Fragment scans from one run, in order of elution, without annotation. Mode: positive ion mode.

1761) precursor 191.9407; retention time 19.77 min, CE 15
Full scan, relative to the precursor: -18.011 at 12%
<pre>
1) 103.0560|362
2) 106.0669|168
3) 107.0490|575
4) 116.1506|168
5) 132.0459|610
6) 132.9040|380
7) 134.8931|389
8) 134.9930|186
9) 135.0449|637
10) 140.9564|228
11) 145.9112|230
12) 150.9087|521
13) 152.9054|441
14) 153.9144|168
15) 170.9125|469
16) 176.9558|398
17) 180.0437|230
18) 187.9992|999
</pre>

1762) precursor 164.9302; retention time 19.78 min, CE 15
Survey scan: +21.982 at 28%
<pre>
1) 109.9470|415
2) 133.0141|603
3) 151.0230|622
4) 151.0728|980
5) 152.1084|999
</pre>

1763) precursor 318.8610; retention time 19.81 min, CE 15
<pre>
1) 118.9203|346
2) 129.8723|315
3) 156.8916|999
4) 157.0309|228
5) 158.8695|464
6) 172.8651|409
7) 173.8677|236
8) 174.9020|252
9) 188.8598|313
10) 189.8845|228
11) 190.8777|456
12) 205.8769|252
13) 218.8756|582
14) 244.8382|330
15) 260.8412|283
16) 260.8462|265
17) 262.0372|519
18) 280.8705|236
</pre>

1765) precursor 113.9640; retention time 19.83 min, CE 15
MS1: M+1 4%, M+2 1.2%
<pre>
1) 114.3611|999
</pre>

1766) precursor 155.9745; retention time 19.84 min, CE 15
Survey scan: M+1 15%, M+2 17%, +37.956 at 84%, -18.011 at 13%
<pre>
1) 113.9657|999
2) 115.1339|697
3) 120.0835|534
4) 122.9387|813
</pre>

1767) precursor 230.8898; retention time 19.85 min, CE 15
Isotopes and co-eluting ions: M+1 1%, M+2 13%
<pre>
1) 112.9215|396
2) 126.9155|218
3) 128.9078|247
4) 128.9434|415
5) 130.9009|435
6) 132.9042|198
7) 140.9171|999
8) 148.9083|356
9) 150.9154|821
10) 152.9019|317
11) 158.9218|257
12) 166.9164|504
13) 166.9606|356
14) 170.9129|208
15) 174.9277|326
16) 177.9153|208
17) 191.8745|247
18) 212.9709|218
</pre>

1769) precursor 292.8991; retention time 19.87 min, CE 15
<pre>
1) 130.9406|605
2) 141.9168|647
3) 158.8876|408
4) 174.8788|366
5) 175.8774|436
6) 180.8941|943
7) 184.8794|421
8) 187.8875|492
9) 196.8225|366
10) 198.9146|760
11) 204.8346|394
12) 210.8844|366
13) 218.8226|520
14) 248.9079|408
15) 249.8907|380
16) 258.8437|830
17) 258.8995|999
18) 275.8437|436
</pre>

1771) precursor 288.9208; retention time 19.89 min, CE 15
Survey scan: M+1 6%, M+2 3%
<pre>
1) 112.8715|322
2) 118.9394|279
3) 131.8465|491
4) 140.8267|279
5) 145.1372|550
6) 156.8905|999
7) 162.9141|254
8) 172.8595|652
9) 193.8956|330
10) 195.8792|339
11) 198.8995|364
12) 203.9363|339
13) 207.8771|369
14) 224.9138|344
15) 232.8867|432
16) 232.9065|296
17) 246.8926|466
18) 258.7702|356
</pre>

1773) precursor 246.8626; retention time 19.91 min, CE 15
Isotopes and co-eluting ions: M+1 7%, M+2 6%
<pre>
1) 112.9004|284
2) 118.9175|518
3) 128.8755|208
4) 132.9046|380
5) 134.9118|280
6) 144.9185|518
7) 160.9119|404
8) 162.9052|333
9) 165.9254|280
10) 176.0668|208
11) 176.8256|434
12) 180.9191|244
13) 188.9060|999
14) 200.9273|220
15) 212.1177|410
16) 212.8771|226
17) 214.0541|297
18) 242.7311|232
</pre>

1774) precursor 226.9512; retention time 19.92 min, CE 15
<pre>
1) 114.9204|377
2) 130.8983|389
3) 132.9047|899
4) 134.9641|322
5) 143.0686|322
6) 145.9193|411
7) 147.9007|355
8) 148.9111|500
9) 149.9083|555
10) 157.9641|522
11) 158.9283|233
12) 167.9140|389
13) 173.0966|788
14) 190.9354|999
15) 193.9812|422
16) 201.0703|266
17) 208.0275|278
18) 214.7727|522
</pre>

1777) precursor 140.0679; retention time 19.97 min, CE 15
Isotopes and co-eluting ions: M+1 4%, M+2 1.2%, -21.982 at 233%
<pre>
1) 100.9532|366
2) 100.9574|999
3) 101.0349|899
4) 128.2101|713
</pre>

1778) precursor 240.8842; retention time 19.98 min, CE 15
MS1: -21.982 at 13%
<pre>
1) 105.0714|660
2) 130.9480|856
3) 139.9238|500
4) 141.0680|587
5) 145.0735|892
6) 158.9276|339
7) 160.9193|999
8) 167.8760|464
9) 176.9209|981
10) 183.0681|410
11) 184.1417|535
12) 187.7823|392
13) 201.9048|357
14) 203.0668|856
15) 206.9004|392
16) 208.9085|642
17) 224.9194|446
18) 239.1190|375
</pre>

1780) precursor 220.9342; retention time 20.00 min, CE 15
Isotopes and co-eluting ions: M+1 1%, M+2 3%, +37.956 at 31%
<pre>
1) 103.0542|611
2) 116.9212|721
3) 122.9483|415
4) 128.9077|375
5) 134.1555|333
6) 138.9624|638
7) 138.9815|472
8) 140.9611|999
9) 147.0657|458
10) 154.0634|333
11) 158.9706|805
12) 160.9719|682
13) 165.0681|305
14) 174.9279|361
15) 182.9628|458
16) 191.0763|541
17) 198.9284|389
18) 209.8446|791
</pre>

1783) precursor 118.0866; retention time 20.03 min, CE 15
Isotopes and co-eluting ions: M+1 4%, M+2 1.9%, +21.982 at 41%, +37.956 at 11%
<pre>
1) 104.5084|418
2) 106.2373|441
3) 107.0303|999
4) 112.6951|720
</pre>

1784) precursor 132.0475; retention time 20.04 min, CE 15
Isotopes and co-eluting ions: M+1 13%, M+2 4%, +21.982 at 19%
<pre>
1) 102.0118|281
2) 104.4302|999
3) 118.6892|344
4) 132.0484|178
</pre>

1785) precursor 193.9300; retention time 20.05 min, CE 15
<pre>
1) 105.0162|222
2) 107.0504|546
3) 108.0513|204
4) 118.9212|157
5) 120.9500|462
6) 121.0414|130
7) 124.0629|176
8) 134.8937|999
9) 135.0443|351
10) 137.0424|287
11) 138.9606|117
12) 138.9660|538
13) 159.9230|185
14) 171.0136|259
15) 175.1078|222
16) 189.0710|139
</pre>

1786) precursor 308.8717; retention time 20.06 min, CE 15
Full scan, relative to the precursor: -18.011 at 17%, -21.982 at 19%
<pre>
1) 124.8888|169
2) 130.8930|178
3) 140.9571|258
4) 144.8671|165
5) 178.8813|258
6) 192.8876|151
7) 208.9250|189
8) 209.8730|999
9) 213.8892|258
10) 218.8708|187
11) 227.8845|147
12) 240.9292|240
13) 245.8926|180
14) 246.8987|191
15) 250.9007|410
16) 251.9001|254
17) 258.8988|254
18) 293.8385|156
</pre>

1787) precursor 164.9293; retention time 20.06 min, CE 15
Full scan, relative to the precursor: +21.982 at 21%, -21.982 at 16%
<pre>
1) 105.0131|999
</pre>

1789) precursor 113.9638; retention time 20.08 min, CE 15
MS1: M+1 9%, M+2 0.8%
<pre>
1) 101.3110|999
2) 109.2234|959
</pre>

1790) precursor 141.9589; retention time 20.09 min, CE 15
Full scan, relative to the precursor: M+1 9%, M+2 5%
<pre>
1) 104.0105|330
2) 119.9079|999
3) 122.9539|504
</pre>

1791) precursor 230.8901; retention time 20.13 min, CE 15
<pre>
1) 103.0032|122
2) 116.9475|132
3) 120.0466|143
4) 128.8766|322
5) 132.8961|126
6) 132.9056|999
7) 134.8407|148
8) 134.8930|270
9) 140.9176|137
10) 142.9280|180
11) 144.9280|153
12) 146.9209|190
13) 152.9493|238
14) 158.9288|233
15) 168.9266|587
16) 198.9340|164
17) 216.9406|201
18) 217.2025|217
</pre>

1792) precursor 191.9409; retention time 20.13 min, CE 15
<pre>
1) 105.0713|306
2) 107.0501|999
3) 113.9654|166
4) 132.9680|299
5) 133.9083|427
6) 134.8937|355
7) 135.0427|471
8) 142.9445|153
9) 142.9586|185
10) 150.9162|274
11) 150.9271|153
12) 153.0598|121
13) 160.9604|255
14) 174.8528|127
</pre>

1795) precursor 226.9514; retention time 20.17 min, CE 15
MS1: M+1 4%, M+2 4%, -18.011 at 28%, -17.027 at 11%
<pre>
1) 112.9224|278
2) 122.9499|289
3) 132.8356|422
4) 132.9034|326
5) 134.9135|366
6) 146.9207|533
7) 147.9041|278
8) 149.9057|633
9) 149.9144|622
10) 150.9129|999
11) 156.8934|988
12) 158.0919|344
13) 166.9118|511
14) 190.0894|655
15) 192.9870|422
16) 195.9953|278
17) 208.9738|400
18) 212.9843|399
</pre>

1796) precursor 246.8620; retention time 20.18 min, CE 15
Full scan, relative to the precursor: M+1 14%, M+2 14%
<pre>
1) 112.9007|340
2) 118.9202|217
3) 128.0630|237
4) 132.9036|210
5) 135.0300|251
6) 136.9298|202
7) 144.9161|706
8) 149.9088|587
9) 156.8875|374
10) 160.9105|462
11) 162.0700|217
12) 165.1872|312
13) 167.9447|394
14) 182.9343|204
15) 187.8307|346
16) 188.9052|999
17) 188.9430|278
18) 206.9118|333
</pre>

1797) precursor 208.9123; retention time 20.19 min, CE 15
<pre>
1) 100.9476|345
2) 104.9535|571
3) 104.9591|580
4) 122.9487|500
5) 122.9677|999
6) 132.9015|477
7) 132.9059|482
8) 132.9230|392
9) 133.1684|369
10) 134.8911|880
11) 140.9567|950
12) 149.9037|552
13) 149.9109|397
14) 151.8961|654
15) 152.0411|464
16) 179.0333|355
17) 185.9239|416
18) 193.2303|547
</pre>

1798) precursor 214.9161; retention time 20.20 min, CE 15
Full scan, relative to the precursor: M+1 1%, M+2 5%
<pre>
1) 112.9685|108
2) 116.0562|160
3) 118.9204|120
4) 132.8721|131
5) 133.9732|120
6) 135.9201|211
7) 138.8896|301
8) 140.9096|194
9) 145.0544|108
10) 151.9010|96
11) 157.9553|205
12) 165.9487|263
13) 166.9171|114
14) 168.8578|999
15) 199.9431|114
16) 202.0762|160
17) 204.0892|80
</pre>

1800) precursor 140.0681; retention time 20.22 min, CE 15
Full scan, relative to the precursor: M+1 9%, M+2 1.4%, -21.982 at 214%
<pre>
1) 102.0136|999
2) 109.9907|242
3) 124.9550|646
4) 132.0722|161
5) 136.9902|173
</pre>

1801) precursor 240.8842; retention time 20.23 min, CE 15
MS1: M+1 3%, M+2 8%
<pre>
1) 114.9451|508
2) 134.9194|491
3) 146.9148|305
4) 149.9035|333
5) 150.8790|390
6) 152.8965|728
7) 154.0858|559
8) 164.9176|390
9) 165.9211|999
10) 166.9101|339
11) 180.9334|542
12) 183.9711|626
13) 184.0991|423
14) 185.0991|406
15) 200.0553|677
16) 204.9065|305
17) 224.9191|322
18) 231.8232|406
</pre>

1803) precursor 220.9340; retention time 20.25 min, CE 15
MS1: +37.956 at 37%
<pre>
1) 105.0319|330
2) 109.9703|432
3) 110.9855|364
4) 113.9655|327
5) 119.0871|316
6) 128.0589|239
7) 130.8994|261
8) 138.9654|307
9) 142.9490|250
10) 148.9122|272
11) 152.9289|420
12) 158.9720|273
13) 165.9126|330
14) 166.0798|261
15) 168.9698|250
16) 178.9256|999
17) 208.0376|409
18) 214.8300|511
</pre>

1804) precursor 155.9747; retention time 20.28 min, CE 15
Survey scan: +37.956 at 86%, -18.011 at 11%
<pre>
1) 100.9322|424
2) 106.9941|424
3) 113.9608|636
4) 114.9489|515
5) 143.0082|999
</pre>

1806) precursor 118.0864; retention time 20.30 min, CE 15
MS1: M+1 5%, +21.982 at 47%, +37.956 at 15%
<pre>
1) 101.1223|349
2) 118.0851|999
</pre>

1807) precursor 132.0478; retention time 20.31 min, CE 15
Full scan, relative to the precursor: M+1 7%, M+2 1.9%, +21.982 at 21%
<pre>
1) 100.5432|184
2) 113.9627|184
3) 132.0482|999
</pre>

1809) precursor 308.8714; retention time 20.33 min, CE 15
<pre>
1) 104.9953|319
2) 156.0791|241
3) 189.1780|333
4) 192.8716|326
5) 209.8762|999
6) 210.8755|274
7) 210.8848|329
8) 211.8715|454
9) 213.8689|248
10) 215.8297|291
11) 222.9149|286
12) 222.9207|338
13) 227.8795|355
14) 228.9023|248
15) 245.8945|355
16) 250.8992|390
17) 252.9027|305
18) 255.8421|404
</pre>

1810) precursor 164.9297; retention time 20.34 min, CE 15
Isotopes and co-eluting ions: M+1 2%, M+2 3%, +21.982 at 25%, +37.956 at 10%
<pre>
1) 115.0020|885
2) 121.0092|999
3) 141.0703|628
</pre>

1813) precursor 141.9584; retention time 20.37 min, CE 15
<pre>
1) 102.0122|643
2) 103.9561|305
3) 104.0068|999
</pre>

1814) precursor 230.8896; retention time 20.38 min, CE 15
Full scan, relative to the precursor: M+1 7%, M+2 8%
<pre>
1) 124.9163|197
2) 128.9436|103
3) 131.0069|136
4) 132.9039|774
5) 134.8939|211
6) 134.9015|264
7) 140.9087|98
8) 142.9291|225
9) 143.9488|220
10) 150.9135|999
11) 162.0560|122
12) 168.9277|262
13) 173.9291|160
14) 173.9657|113
15) 186.0669|164
16) 190.8686|136
17) 191.9166|174
18) 197.0002|113
</pre>

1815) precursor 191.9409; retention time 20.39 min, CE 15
<pre>
1) 104.9569|283
2) 106.0715|133
3) 107.0488|999
4) 107.0526|648
5) 118.9226|560
6) 124.9612|89
7) 125.0711|117
8) 132.8987|113
9) 132.9035|442
10) 134.8973|117
11) 134.9955|111
12) 135.0441|172
13) 142.9601|78
14) 150.9132|122
15) 151.9062|110
16) 152.9025|228
17) 154.9759|239
18) 170.9086|111
</pre>

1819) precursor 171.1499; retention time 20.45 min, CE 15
<pre>
1) 114.9474|482
2) 120.9523|510
3) 132.9671|771
4) 135.9549|542
5) 169.0853|999
</pre>

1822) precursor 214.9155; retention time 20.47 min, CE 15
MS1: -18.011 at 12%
<pre>
1) 114.9615|544
2) 120.9524|999
3) 122.9516|414
4) 130.9243|146
5) 132.9041|244
6) 134.9445|179
7) 134.9624|170
8) 136.9060|274
9) 138.9316|154
10) 140.8972|130
11) 140.9583|268
12) 144.9100|154
13) 164.9624|283
14) 176.9568|707
15) 180.9818|130
16) 188.1688|154
17) 189.0691|382
18) 203.1464|130
</pre>

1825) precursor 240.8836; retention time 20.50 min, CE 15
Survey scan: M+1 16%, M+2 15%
<pre>
1) 112.8999|403
2) 112.9144|548
3) 134.9066|338
4) 138.0163|596
5) 142.8958|370
6) 142.9091|419
7) 151.9221|999
8) 152.9019|709
9) 157.8957|500
10) 167.8714|532
11) 179.9411|370
12) 180.9278|405
13) 180.9331|381
14) 181.9106|367
15) 196.9143|451
16) 214.1074|516
17) 226.9221|338
18) 238.2589|516
</pre>

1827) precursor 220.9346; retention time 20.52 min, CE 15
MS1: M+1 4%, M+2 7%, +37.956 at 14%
<pre>
1) 111.8725|345
2) 122.9482|327
3) 129.0666|999
4) 130.9012|690
5) 130.9111|854
6) 132.9036|981
7) 133.0661|291
8) 133.9103|599
9) 134.9142|563
10) 136.9833|472
11) 139.0553|781
12) 149.9103|599
13) 150.9111|527
14) 152.9202|454
15) 153.9146|490
16) 163.2026|654
17) 176.9902|726
18) 203.0639|345
</pre>

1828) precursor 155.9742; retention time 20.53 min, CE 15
<pre>
1) 100.9325|152
2) 113.9654|999
3) 114.9481|214
4) 114.9691|285
5) 150.1456|125
</pre>

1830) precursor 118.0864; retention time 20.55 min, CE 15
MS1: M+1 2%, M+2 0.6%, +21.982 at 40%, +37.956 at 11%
<pre>
1) 101.2300|386
2) 105.4506|266
3) 109.3068|240
4) 113.5097|440
5) 114.3412|200
6) 118.0862|999
</pre>

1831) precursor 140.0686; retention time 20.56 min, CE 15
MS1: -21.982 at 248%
<pre>
1) 102.0138|584
2) 107.4385|999
3) 114.1521|277
4) 136.9608|670
</pre>

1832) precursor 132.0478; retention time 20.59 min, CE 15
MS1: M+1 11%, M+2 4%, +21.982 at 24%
<pre>
1) 132.0473|999
</pre>

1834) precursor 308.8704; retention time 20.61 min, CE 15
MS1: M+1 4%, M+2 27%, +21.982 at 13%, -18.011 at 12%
<pre>
1) 103.9862|259
2) 118.9143|341
3) 122.9497|473
4) 140.9569|355
5) 149.0999|315
6) 194.8819|265
7) 209.8613|290
8) 209.8735|999
9) 209.8784|309
10) 210.8765|549
11) 211.0272|246
12) 224.9157|290
13) 227.8893|246
14) 241.1486|290
15) 243.8523|259
16) 250.8972|331
17) 250.9042|251
18) 278.9045|379
</pre>

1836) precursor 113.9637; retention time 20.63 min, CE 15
<pre>
1) 100.4054|743
2) 101.1416|999
3) 111.4710|581
</pre>

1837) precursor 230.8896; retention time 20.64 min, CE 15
<pre>
1) 100.9509|391
2) 111.0197|203
3) 116.9455|201
4) 128.8725|344
5) 128.9465|235
6) 130.8955|226
7) 132.8986|280
8) 132.9051|999
9) 132.9186|219
10) 133.8995|211
11) 140.9121|235
12) 144.8649|266
13) 158.9664|235
14) 168.9229|258
15) 188.0081|344
16) 191.9520|235
17) 193.9303|227
18) 198.9399|250
</pre>

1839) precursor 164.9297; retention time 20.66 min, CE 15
<pre>
1) 101.0102|999
2) 128.8953|814
3) 131.0630|614
4) 135.9697|877
5) 151.0218|532
</pre>

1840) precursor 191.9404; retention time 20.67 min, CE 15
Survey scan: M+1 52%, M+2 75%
<pre>
1) 103.0101|224
2) 107.0465|674
3) 107.0504|746
4) 120.9523|495
5) 129.8931|607
6) 132.9057|999
7) 134.8946|607
8) 135.0438|859
9) 140.9613|355
10) 150.9137|205
11) 152.9040|299
12) 152.9152|420
13) 154.9055|215
14) 169.9431|252
15) 174.8584|448
16) 175.9189|430
17) 178.0806|290
18) 191.9432|598
</pre>

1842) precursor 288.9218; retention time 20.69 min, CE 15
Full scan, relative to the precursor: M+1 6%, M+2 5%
<pre>
1) 112.9004|408
2) 113.0670|225
3) 128.8681|208
4) 129.0294|627
5) 140.9159|343
6) 145.9394|384
7) 149.1177|254
8) 156.8899|461
9) 158.8660|290
10) 172.8627|999
11) 173.8614|207
12) 175.0740|242
13) 193.8721|207
14) 196.8734|254
15) 205.0893|260
16) 229.8753|313
17) 230.1805|284
18) 268.1458|579
</pre>

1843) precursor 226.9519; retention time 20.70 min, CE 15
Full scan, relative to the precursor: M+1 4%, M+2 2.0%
<pre>
1) 102.0567|655
2) 117.0710|264
3) 121.0933|436
4) 121.1124|586
5) 132.9038|609
6) 134.9142|390
7) 146.9230|241
8) 146.9742|436
9) 148.9085|459
10) 149.9077|999
11) 150.9059|379
12) 157.8888|539
13) 167.9206|448
14) 168.9254|368
15) 187.0936|321
16) 198.0660|321
17) 209.9422|494
18) 214.8349|390
</pre>

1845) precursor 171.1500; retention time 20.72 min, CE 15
<pre>
1) 104.9584|999
2) 114.9473|591
3) 120.9559|326
4) 128.0600|510
5) 152.0494|550
</pre>

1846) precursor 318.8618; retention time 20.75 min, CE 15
<pre>
1) 115.0517|493
2) 116.9311|784
3) 142.8838|443
4) 156.8894|367
5) 167.8822|531
6) 172.8671|645
7) 188.8615|430
8) 198.8448|417
9) 210.8450|557
10) 228.8562|582
11) 234.8695|582
12) 235.8381|594
13) 237.8307|367
14) 241.8550|480
15) 254.8947|999
16) 256.8419|645
17) 262.8593|696
18) 278.8481|455
</pre>

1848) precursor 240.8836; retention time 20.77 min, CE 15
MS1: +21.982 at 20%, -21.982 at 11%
<pre>
1) 101.9633|999
2) 103.0212|212
3) 109.0475|156
4) 132.8673|231
5) 134.9118|175
6) 136.9065|100
7) 141.9832|212
8) 145.0777|175
9) 146.9154|125
10) 154.9000|112
11) 157.0280|137
12) 178.9512|100
13) 179.9176|119
14) 180.8655|181
15) 185.1079|100
16) 199.1876|119
17) 211.0623|119
18) 211.1129|150
</pre>

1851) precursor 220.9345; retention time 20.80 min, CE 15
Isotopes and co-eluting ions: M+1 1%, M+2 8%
<pre>
1) 117.0010|739
2) 118.9198|840
3) 121.9566|586
4) 122.9689|456
5) 133.1024|803
6) 135.0463|803
7) 138.8864|478
8) 140.9587|493
9) 142.9560|500
10) 143.0694|673
11) 147.1147|456
12) 166.0070|999
13) 174.8960|500
14) 179.0844|608
15) 202.0817|543
16) 206.9758|890
17) 207.0760|456
18) 210.1263|499
</pre>

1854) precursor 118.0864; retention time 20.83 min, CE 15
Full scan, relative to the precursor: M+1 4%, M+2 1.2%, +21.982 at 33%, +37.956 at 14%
<pre>
1) 113.4072|648
2) 115.0598|513
3) 118.0844|999
</pre>

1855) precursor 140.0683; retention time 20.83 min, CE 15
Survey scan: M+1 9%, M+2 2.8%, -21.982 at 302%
<pre>
1) 103.0079|539
2) 128.0629|999
</pre>

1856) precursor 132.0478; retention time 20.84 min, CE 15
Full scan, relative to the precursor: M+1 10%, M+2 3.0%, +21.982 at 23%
<pre>
1) 113.9649|175
2) 132.0450|999
</pre>

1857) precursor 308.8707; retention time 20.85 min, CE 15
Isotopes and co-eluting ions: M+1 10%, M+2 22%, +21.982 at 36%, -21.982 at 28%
<pre>
1) 140.0693|274
2) 191.8633|366
3) 200.8752|302
4) 204.8302|331
5) 209.8701|999
6) 211.8800|352
7) 222.8992|250
8) 226.9104|218
9) 227.8826|295
10) 232.8321|359
11) 232.8691|267
12) 245.8951|373
13) 249.0284|246
14) 250.9003|491
15) 252.9091|253
16) 254.1415|373
17) 268.9050|520
18) 302.8737|246
</pre>

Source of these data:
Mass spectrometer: Waters SYNAPT G2-S
